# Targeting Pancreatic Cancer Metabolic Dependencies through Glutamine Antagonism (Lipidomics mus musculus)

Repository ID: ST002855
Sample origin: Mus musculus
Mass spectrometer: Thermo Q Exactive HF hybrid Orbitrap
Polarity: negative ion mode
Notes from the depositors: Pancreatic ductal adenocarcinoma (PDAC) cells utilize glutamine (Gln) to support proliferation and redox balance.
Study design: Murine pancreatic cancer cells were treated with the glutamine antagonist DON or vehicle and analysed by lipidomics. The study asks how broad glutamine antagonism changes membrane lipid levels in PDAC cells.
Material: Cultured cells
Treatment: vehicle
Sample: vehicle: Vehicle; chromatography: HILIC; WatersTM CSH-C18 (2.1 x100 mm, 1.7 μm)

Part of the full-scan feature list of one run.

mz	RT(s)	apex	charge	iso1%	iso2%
841.5701	537	6.2e4	1	49	13
827.5546	537	5.7e4	1	50	12
845.5196	537	4.4e4	1	51	19
861.5418	537	3.3e4	1	19	-
909.5571	537	3.1e4	1	53	16
735.5226	537	3.0e4	1	38	-
895.5381	537	2.3e4	1	58	25
685.5297	537	2.0e4	1	43	-
817.5255	537	1.8e4	1	47	-
923.5734	537	1.7e4	1	53	-
797.5132	537	1.4e4	1	33	-
991.5606	537	1.2e4	1	52	-
885.5140	537	8.4e3	-	-	-
819.4954	537	8.1e3	-	-	-
820.4995	537	7.9e3	-	-	-
899.5295	537	7.1e3	-	-	-
867.5405	539	2.2e4	1	49	-
977.5450	539	1.1e4	1	39	-
821.5364	539	1.1e4	-	-	-
363.3271	539	1.0e4	1	19	-
1023.5419	539	6.9e3	1	44	-
796.5511	540	6.8e3	1	51	-
827.5073	541	1.5e4	1	53	22
774.5295	541	1.2e4	1	49	-
553.8751	543	2.4e4	-	-	-
941.5385	543	1.7e4	1	52	-
795.5195	543	1.1e4	-	-	-
539.8597	543	8.6e3	-	-	-
721.5046	543	7.3e3	-	-	-
765.5042	544	5.4e4	1	41	11
738.4859	544	5.4e4	1	45	27
688.4931	544	3.5e4	1	46	8
926.5364	544	2.9e4	1	45	14
820.4887	544	2.8e4	1	45	29
800.4759	544	2.8e4	1	47	-
816.5021	544	2.4e4	1	41	-
994.5238	544	1.9e4	1	51	-
980.5090	544	1.6e4	1	63	-
823.4635	544	1.4e4	1	37	30
888.4764	544	1.1e4	1	48	36
920.5198	544	1.0e4	1	47	-
806.4734	544	9.7e3	1	49	-
1062.5113	544	8.9e3	1	49	-
929.5126	544	8.7e3	1	47	-
762.1530	544	8.4e3	1	43	-
1008.5395	544	7.8e3	-	-	-
833.4930	544	7.8e3	-	-	-
822.4595	544	7.6e3	-	-	-
997.5002	544	6.7e3	1	30	-
393.2939	544	6.4e3	-	-	-
468.3150	544	6.3e3	-	-	-
1076.5274	544	6.2e3	-	-	-
912.5208	545	5.0e4	1	51	13
898.5052	545	3.3e4	1	43	16
847.5080	545	2.5e4	1	42	10
902.4919	545	1.0e4	1	63	41
915.4960	545	9.8e3	1	45	-
762.9002	545	9.5e3	-	-	-
904.4626	545	8.9e3	1	84	35
970.4796	545	6.6e3	1	53	39
796.4444	545	6.4e3	-	-	-
786.5305	548	9.6e3	-	-	-
893.5565	549	4.1e4	1	60	20
746.5359	549	8.3e3	1	46	-
820.5135	549	8.1e3	-	-	-
871.5357	550	5.8e4	1	47	13
965.5392	552	2.0e4	1	53	13
784.5148	552	1.6e4	1	48	-
797.5357	552	1.1e4	-	-	-
1047.5433	552	6.5e3	-	-	-
843.5408	553	1.5e4	-	-	-
798.5307	554	1.2e4	1	53	-
828.5639	556	4.0e4	1	47	12
793.5246	556	1.7e4	1	42	-
745.5514	558	1.7e4	1	36	-
796.5719	558	1.6e4	1	44	-
827.5553	558	8.9e3	-	-	-
841.5702	558	8.1e3	1	49	-
941.5390	561	1.6e4	1	55	-
829.5223	561	7.5e3	-	-	-
821.5193	564	4.8e4	1	52	12
764.5016	564	4.7e4	-	-	-
938.5367	564	4.5e4	1	49	18
924.5211	564	2.7e4	1	51	-
826.4915	564	2.6e4	1	50	-
714.5087	564	2.6e4	1	41	-
846.5044	564	2.5e4	1	65	28
952.5522	564	2.4e4	1	57	17
842.5177	564	2.2e4	1	39	-
873.5238	564	2.2e4	1	37	17
1020.5398	564	1.3e4	1	82	-
849.4787	564	1.1e4	1	59	34
931.4825	564	9.2e3	1	33	-
1088.5271	564	8.5e3	1	54	-
788.9397	564	8.2e3	1	45	-
946.5353	564	8.2e3	-	-	-
928.5076	564	8.1e3	-	-	-
929.5117	564	7.9e3	1	42	-
1034.5553	564	7.5e3	-	-	-
615.5397	564	7.0e3	1	43	-
996.4955	564	6.6e3	1	61	45
932.5195	564	6.4e3	-	-	-
822.4598	564	6.3e3	-	-	-
791.5201	565	5.1e4	1	50	-
619.4350	565	4.2e4	1	38	6
1006.5241	565	1.5e4	1	60	-
766.5009	565	1.4e4	1	43	-
914.4928	565	9.7e3	1	75	-
832.4899	565	8.5e3	1	63	-
440.2837	565	8.4e3	-	-	-
930.4776	565	8.1e3	-	-	-
955.5279	565	8.0e3	1	67	-
941.5115	565	7.9e3	1	47	-
468.3151	565	6.7e3	-	-	-
848.4748	565	6.6e3	-	-	-
745.4831	565	6.2e3	1	30	-
808.5146	566	1.5e4	1	68	-
803.5245	568	6.3e3	-	-	-
760.4931	569	5.1e4	1	53	-
569.4540	570	4.2e4	1	40	7
753.5427	570	3.2e4	1	44	13
833.5197	570	3.1e4	1	63	16
566.4794	570	1.2e4	1	36	-
552.4638	570	6.9e3	-	-	-
542.4347	571	2.4e4	1	35	28
771.5194	571	1.5e4	-	-	-
721.5512	571	1.2e4	1	44	-
824.5461	573	2.0e4	1	49	12
758.4990	573	1.5e4	1	60	-
750.5304	574	2.1e4	1	37	17
953.5363	574	9.9e3	-	-	-
906.5490	574	8.7e3	1	67	-
920.5649	574	8.5e3	1	67	-
1035.5419	575	7.4e3	-	-	-
706.5042	575	6.7e3	-	-	-
784.5147	577	2.3e4	1	40	-
967.5546	577	1.7e4	1	50	15
730.5487	577	8.7e3	1	64	-
733.5230	577	7.1e3	-	-	-
393.2950	577	7.0e3	-	-	-
1049.5583	577	6.3e3	1	43	-
746.4990	578	2.2e4	1	34	-
925.5455	578	1.7e4	1	59	-
1007.5491	578	7.1e3	1	38	-
819.5408	579	5.7e4	1	46	12
485.3639	579	1.9e4	1	40	-
855.5383	581	3.4e4	-	-	-
864.5774	581	2.5e4	1	45	17
858.5131	581	1.2e4	-	-	-
831.4945	581	8.6e3	1	62	-
841.5215	581	7.6e3	-	-	-
923.5249	581	6.2e3	-	-	-
553.8754	582	2.6e4	-	-	-
897.5511	582	1.8e4	1	64	16
937.5428	582	1.3e4	-	-	-
539.8598	582	6.6e3	-	-	-
660.4619	583	1.9e4	1	40	-
822.5880	583	1.1e4	1	37	-
727.4544	584	1.3e4	1	47	-
766.5617	584	1.2e4	1	48	-
810.5305	586	1.6e4	1	53	-
873.5241	587	7.6e3	1	42	-
718.5040	588	3.1e4	1	39	-
951.5595	590	6.4e4	1	53	17
1033.5631	590	1.8e4	1	53	17
954.5342	590	1.8e4	1	42	20
927.5155	590	1.5e4	1	56	41
1019.5471	590	1.2e4	-	-	-
746.5354	590	8.4e3	1	39	-
989.5058	590	8.2e3	1	68	-
967.5261	590	6.9e3	1	44	-
695.4670	591	1.2e4	1	71	-
796.5147	591	8.3e3	1	50	-
1101.5498	591	7.2e3	1	75	-
1036.5377	591	6.5e3	1	49	-
761.5827	592	4.9e4	1	51	-
710.4778	592	1.4e4	1	52	-
772.5151	592	1.3e4	-	-	-
733.5515	594	3.1e4	1	36	-
829.5705	594	1.7e4	1	56	-
776.5462	595	1.9e4	1	52	17
894.2073	595	1.2e4	1	69	55
723.5224	595	8.2e3	1	39	-
750.5419	595	8.1e3	1	46	-
895.5721	596	5.5e4	1	61	17
720.5198	596	9.6e3	1	34	-
941.5390	596	6.4e3	-	-	-
771.5195	598	1.0e4	-	-	-
833.5197	598	8.8e3	-	-	-
768.5199	598	7.2e3	1	58	-
351.3271	598	7.1e3	-	-	-
872.6036	598	6.7e3	1	49	-
733.5041	599	1.6e4	1	44	-
800.5466	599	1.5e4	-	-	-
882.5493	599	7.7e3	-	-	-
756.5646	600	8.3e3	1	49	-
744.5202	600	6.7e3	1	50	-
822.5673	601	1.2e4	1	56	-
753.4702	601	1.1e4	1	41	-
847.5355	603	2.7e4	1	49	18
